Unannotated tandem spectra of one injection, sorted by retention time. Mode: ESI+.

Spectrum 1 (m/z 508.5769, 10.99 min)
149.137:4 163.001:3 238.242:4 250.006:4 256.309:4 337.363:3 353.785:3 408.789:3 442.880:3 443.366:3 465.310:3 473.507:4 506.407:3 508.580:100

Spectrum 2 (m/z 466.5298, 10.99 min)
158.963:3 159.966:4 170.129:5 179.795:3 226.948:4 254.277:4 254.873:4 270.317:3 301.150:5 306.841:5 352.788:4 464.514:7 464.905:4 466.534:100

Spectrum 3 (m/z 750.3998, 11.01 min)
90.998:2 226.951:2 362.926:3 430.918:5 653.318:5 693.347:9 709.378:100 710.384:45 711.378:50 712.382:19 713.373:8 747.834:4 748.734:3 750.400:3

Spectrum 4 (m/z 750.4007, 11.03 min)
158.962:3 226.952:7 294.934:2 618.504:2 709.380:100 709.524:4 710.383:54 711.381:76 712.381:24 713.387:4 747.574:3 747.713:3 747.867:3 750.396:6

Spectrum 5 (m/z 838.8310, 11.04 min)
158.964:22 197.832:10 226.949:100 227.956:9 249.147:10 362.927:20 430.913:28 480.554:9 498.890:12 566.892:24 567.890:10 634.872:20 702.866:32 703.851:12

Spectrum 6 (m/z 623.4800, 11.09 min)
148.939:35 226.951:34 256.284:40 284.989:37 338.334:48 340.364:54 366.897:33 489.001:44 565.451:100 566.443:65 573.928:33 574.773:34 621.404:35 621.508:65

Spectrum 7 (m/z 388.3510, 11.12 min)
150.097:7 184.890:6 211.151:6 220.097:7 252.877:21 274.740:7 320.864:9 345.225:8 349.279:8 367.835:7 385.237:6 386.231:12 386.269:7 388.356:100

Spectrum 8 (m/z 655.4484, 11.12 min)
147.043:9 204.142:10 218.114:9 226.947:9 227.964:9 271.753:10 286.314:9 352.908:9 354.278:9 387.913:9 430.372:9 597.554:9 641.927:10 655.456:100

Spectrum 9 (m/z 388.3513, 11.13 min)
149.023:6 185.890:6 197.026:5 252.881:15 328.891:6 345.215:6 347.787:8 363.790:7 365.995:6 368.154:5 386.247:5 386.286:11 386.360:5 388.353:100

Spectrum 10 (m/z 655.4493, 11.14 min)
212.210:6 226.948:11 250.886:6 291.189:6 327.233:6 347.264:6 353.220:7 399.243:6 454.854:6 456.837:6 541.301:7 582.870:6 652.302:6 655.450:100

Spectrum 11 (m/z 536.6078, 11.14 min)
182.890:8 270.314:9 271.325:10 281.256:8 318.790:8 348.199:8 364.371:8 367.203:8 492.550:10 496.505:8 533.365:8 534.489:12 534.607:13 536.610:100

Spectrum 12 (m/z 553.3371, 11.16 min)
209.150:4 227.947:4 255.281:4 270.314:4 379.376:5 441.207:7 471.364:4 471.986:5 497.275:100 498.281:23 510.547:4 518.824:5 550.598:5 550.628:10

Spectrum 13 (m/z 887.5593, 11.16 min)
226.953:17 357.910:10 362.923:24 430.912:10 536.245:14 581.312:12 593.282:11 608.266:13 609.269:47 611.279:12 770.863:11 856.552:13 885.546:17 887.559:100

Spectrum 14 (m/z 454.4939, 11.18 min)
226.247:10 226.946:9 254.281:9 255.288:6 258.282:5 269.312:7 331.045:6 386.261:8 406.328:6 408.437:6 436.478:8 451.316:7 452.515:53 454.498:100

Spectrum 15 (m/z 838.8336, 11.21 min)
132.979:9 158.963:27 226.951:100 362.924:19 430.912:17 439.503:9 453.796:10 494.583:10 498.888:11 498.993:9 566.890:29 592.179:9 634.859:14 702.865:18

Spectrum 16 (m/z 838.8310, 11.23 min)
150.011:10 158.961:14 226.950:100 290.191:11 361.780:10 362.863:10 362.935:14 363.927:14 386.895:11 430.913:25 545.340:11 566.889:30 634.879:17 702.859:48

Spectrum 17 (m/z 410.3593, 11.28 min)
49.904:54 112.105:51 170.198:48 214.993:48 322.211:51 350.418:100 364.445:55 368.451:62 369.436:48 371.255:49 394.146:52 395.305:51 408.284:51 410.365:56

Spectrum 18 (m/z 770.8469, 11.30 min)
159.041:25 227.062:87 229.064:11 279.329:15 363.102:27 431.121:100 432.129:14 495.676:17 499.138:69 567.156:44 635.187:42 636.181:12 703.193:22 767.903:12

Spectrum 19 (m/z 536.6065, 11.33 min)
163.018:57 263.249:56 371.036:65 415.410:68 453.544:60 507.492:57 520.815:74 521.837:99 533.603:56 533.633:63 533.685:63 534.637:84 534.683:85 534.825:100

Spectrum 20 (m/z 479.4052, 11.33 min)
227.060:83 244.058:60 257.189:92 263.711:73 275.191:73 399.486:90 441.505:48 450.265:68 454.003:77 464.712:58 464.752:95 468.919:62 476.709:100 477.654:53

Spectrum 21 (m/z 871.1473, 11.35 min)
227.059:60 363.098:30 431.120:38 475.442:33 499.137:28 499.170:25 521.501:69 522.507:28 548.504:28 567.161:54 703.209:35 811.477:27 843.558:30 869.568:100

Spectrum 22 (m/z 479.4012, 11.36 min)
108.135:61 126.078:64 194.078:59 227.057:89 301.360:58 343.289:69 362.015:59 367.174:70 386.311:75 422.669:59 453.159:56 461.033:64 464.716:100 477.663:78

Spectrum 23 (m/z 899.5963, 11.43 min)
227.059:54 460.452:33 492.487:45 515.487:47 519.489:56 520.494:33 521.495:48 533.513:54 534.523:33 575.542:59 606.581:46 620.598:52 621.608:100 661.618:34

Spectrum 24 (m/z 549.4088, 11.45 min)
227.058:47 244.062:44 262.156:47 431.131:46 464.761:53 465.736:52 475.049:57 506.804:74 546.628:69 546.801:49 547.532:48 547.603:100 547.646:52 547.875:71

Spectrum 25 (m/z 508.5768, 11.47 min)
243.217:46 277.907:42 318.955:43 362.400:47 363.959:48 371.340:46 376.944:46 398.971:52 441.520:51 443.517:49 472.701:57 474.551:46 505.764:53 506.808:100

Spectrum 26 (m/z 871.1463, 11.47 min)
159.042:17 227.065:29 363.102:23 460.447:22 475.439:26 477.498:16 503.492:39 504.497:30 521.508:57 522.517:28 548.498:16 809.489:19 867.985:17 869.578:100

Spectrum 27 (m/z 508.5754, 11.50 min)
159.043:38 180.114:52 228.058:37 339.907:43 373.424:47 387.104:46 450.737:56 460.228:38 465.565:39 470.021:39 492.785:56 505.676:60 506.066:69 506.812:100

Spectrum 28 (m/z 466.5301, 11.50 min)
159.040:61 227.066:84 237.228:35 239.084:58 266.092:33 269.277:33 345.372:34 370.985:42 399.417:42 463.518:43 464.651:71 464.702:35 464.740:100

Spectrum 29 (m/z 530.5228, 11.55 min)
127.833:31 159.000:39 207.264:21 227.005:100 227.863:23 236.259:20 352.430:21 398.460:36 431.054:25 486.532:23 492.235:23 510.063:24 527.646:22 530.529:31

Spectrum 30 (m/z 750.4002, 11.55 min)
159.001:16 310.189:10 363.014:14 430.475:10 455.459:11 477.161:9 491.436:9 709.546:100 710.553:39 711.544:45 712.549:15 747.655:14 747.883:12 748.879:13

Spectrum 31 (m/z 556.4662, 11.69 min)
142.129:8 256.260:8 285.304:7 448.730:7 485.398:25 486.402:13 508.545:43 509.494:7 509.544:23 532.590:7 553.606:9 554.374:16 554.591:7 556.472:100

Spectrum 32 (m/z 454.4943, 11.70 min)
184.890:6 212.242:7 227.261:6 228.243:6 254.276:7 258.275:7 259.289:9 268.289:6 296.334:6 321.124:6 371.166:7 452.312:6 452.519:65 454.498:100

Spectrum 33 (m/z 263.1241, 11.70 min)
195.961:10 218.875:8 222.966:10 239.846:10 242.873:8 259.213:12 261.019:10 261.133:79 263.126:100

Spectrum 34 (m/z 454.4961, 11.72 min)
158.964:8 184.886:13 221.803:8 226.254:8 231.257:9 263.034:9 283.327:9 353.745:8 354.933:9 406.828:9 433.204:9 452.297:10 452.520:100 454.498:88

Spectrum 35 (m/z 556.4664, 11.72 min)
158.964:16 216.931:14 226.946:25 312.326:12 352.799:11 485.393:21 486.402:15 508.542:59 509.548:25 516.509:14 553.384:13 554.542:18 554.585:19 556.474:100

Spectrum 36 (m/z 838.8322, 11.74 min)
116.944:7 158.962:14 187.029:8 226.952:100 294.936:15 362.926:31 424.124:8 430.913:14 432.412:7 481.662:8 566.892:34 567.887:9 634.880:12 702.863:19

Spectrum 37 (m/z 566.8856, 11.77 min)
158.963:27 216.924:9 226.951:100 228.960:8 254.288:9 282.322:12 294.937:33 362.926:77 363.935:11 430.917:34 501.332:9 530.534:14 563.415:11 564.536:9

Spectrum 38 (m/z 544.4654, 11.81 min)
163.148:4 200.948:5 226.949:11 242.929:11 268.953:5 293.294:4 314.890:4 362.934:7 511.340:6 519.854:5 523.341:6 541.567:4 542.346:6 544.468:100

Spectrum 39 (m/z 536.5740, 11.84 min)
113.999:4 226.949:4 276.275:5 280.262:4 284.293:8 285.296:5 401.138:4 437.188:4 453.783:4 517.086:4 533.364:4 533.825:4 534.556:4 536.577:100

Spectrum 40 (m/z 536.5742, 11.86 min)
256.265:9 264.125:6 270.313:15 278.935:6 284.294:14 285.304:7 492.557:9 503.326:6 518.497:7 521.545:9 521.588:6 533.476:24 534.336:11 536.579:100

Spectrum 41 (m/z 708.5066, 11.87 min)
226.947:19 307.106:13 383.140:11 398.375:11 439.203:24 495.265:100 496.271:22 551.329:48 552.338:29 607.393:29 608.394:18 663.452:42 664.453:19 708.515:73

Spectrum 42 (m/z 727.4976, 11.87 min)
685.437:100 686.439:50 687.444:12 688.442:4

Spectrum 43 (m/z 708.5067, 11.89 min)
383.137:7 439.201:32 440.208:15 495.264:91 496.266:40 551.327:60 552.329:27 553.325:12 607.386:37 608.396:14 663.451:69 664.459:32 665.456:8 708.509:100

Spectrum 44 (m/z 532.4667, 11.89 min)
158.965:7 226.951:24 234.957:5 243.204:5 283.326:4 298.306:4 330.253:4 376.062:5 489.380:4 489.838:5 499.950:4 524.813:4 530.526:79 532.468:100

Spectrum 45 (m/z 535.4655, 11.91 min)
226.953:17 236.229:6 284.296:17 310.318:6 362.908:6 486.065:6 487.883:7 494.566:7 532.471:45 532.534:17 532.872:7 533.327:7 533.478:25 535.469:100

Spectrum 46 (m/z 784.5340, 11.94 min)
122.125:100 123.120:46 124.119:41 125.120:10 227.007:15 417.085:10 431.020:14 605.690:10 685.598:42 686.595:10 687.622:17 693.028:11 718.712:12 780.864:13

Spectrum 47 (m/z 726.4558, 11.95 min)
685.600:100 686.602:42 687.606:11 688.605:3

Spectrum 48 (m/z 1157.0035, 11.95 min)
227.003:28 363.009:16 431.003:12 446.999:11 493.573:10 494.681:100 495.687:31 496.660:12 496.693:13 499.019:31 534.601:7 686.599:7 705.626:10 1055.921:6

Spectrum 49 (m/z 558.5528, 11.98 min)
140.988:15 213.186:16 216.976:17 227.006:33 343.215:17 421.990:15 453.978:17 479.568:19 501.611:17 529.358:16 555.490:26 555.745:15 556.602:100 556.674:17

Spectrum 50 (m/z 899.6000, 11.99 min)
227.006:20 460.338:17 461.344:16 473.341:17 547.403:33 548.400:21 575.402:100 576.402:40 606.417:19 620.449:16 621.455:32 660.455:21 661.459:70 897.798:18

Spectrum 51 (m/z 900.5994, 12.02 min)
227.060:32 363.100:13 431.118:13 492.484:15 499.150:14 515.486:20 547.528:43 548.538:29 575.539:100 576.541:36 607.583:15 622.607:13 661.613:32 662.620:24

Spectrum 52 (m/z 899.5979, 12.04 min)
227.061:91 515.489:48 519.492:32 520.487:39 534.515:36 536.522:38 547.529:34 575.538:100 576.549:30 606.575:30 621.615:38 622.615:43 661.621:82 662.632:63

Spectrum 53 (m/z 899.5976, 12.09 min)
227.062:47 431.128:33 493.485:31 520.497:100 533.516:39 548.535:43 575.544:51 593.549:36 606.576:53 607.577:39 621.610:35 622.608:30 661.621:65 886.988:33

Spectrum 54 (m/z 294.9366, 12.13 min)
91.021:12 123.832:8 139.178:8 159.042:100 160.210:10 161.047:7 161.121:7 162.209:7 181.005:7 227.062:93 228.136:7 292.291:8 293.286:8 293.324:7

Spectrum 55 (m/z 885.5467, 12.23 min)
226.950:4 473.234:3 515.244:3 533.254:3 549.242:7 550.257:5 575.261:7 609.267:26 610.270:7 825.532:4 826.547:3 827.540:3 828.547:3 885.550:100

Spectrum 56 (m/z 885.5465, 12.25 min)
227.002:21 516.361:14 531.369:13 533.382:14 549.377:21 550.381:20 575.402:14 591.389:11 608.407:12 609.410:100 610.413:50 825.714:13 826.728:26 827.731:14

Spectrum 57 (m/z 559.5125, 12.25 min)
182.938:14 216.974:18 227.006:20 270.009:14 287.302:16 330.134:17 352.982:18 387.182:17 423.072:15 425.232:14 456.473:16 520.707:16 557.646:22 559.515:100

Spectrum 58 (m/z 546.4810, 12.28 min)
140.999:50 205.165:59 270.304:40 326.381:43 327.392:47 409.286:45 410.281:46 412.995:39 434.996:47 481.543:41 531.671:41 544.598:43 544.639:85 546.486:100

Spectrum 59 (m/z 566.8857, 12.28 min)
90.994:11 159.000:47 227.004:100 229.018:8 274.249:7 295.008:15 296.022:7 363.011:90 364.008:12 431.013:43 497.485:7 500.535:7 510.672:7 563.982:9

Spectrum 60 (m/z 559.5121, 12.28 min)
203.964:62 205.034:67 227.007:74 269.287:70 352.976:65 354.978:94 513.506:61 526.474:80 534.203:74 553.321:64 555.003:62 556.472:100 557.195:78 557.670:71

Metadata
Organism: Cyanobacteria
Mass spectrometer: maXis
Preparation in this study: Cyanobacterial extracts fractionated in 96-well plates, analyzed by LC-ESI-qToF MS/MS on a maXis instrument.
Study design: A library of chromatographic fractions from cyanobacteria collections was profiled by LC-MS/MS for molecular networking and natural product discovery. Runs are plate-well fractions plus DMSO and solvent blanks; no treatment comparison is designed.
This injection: method: LC-ESI-qToF MS/MS, maXis
Study: Cyanobacteria
Repository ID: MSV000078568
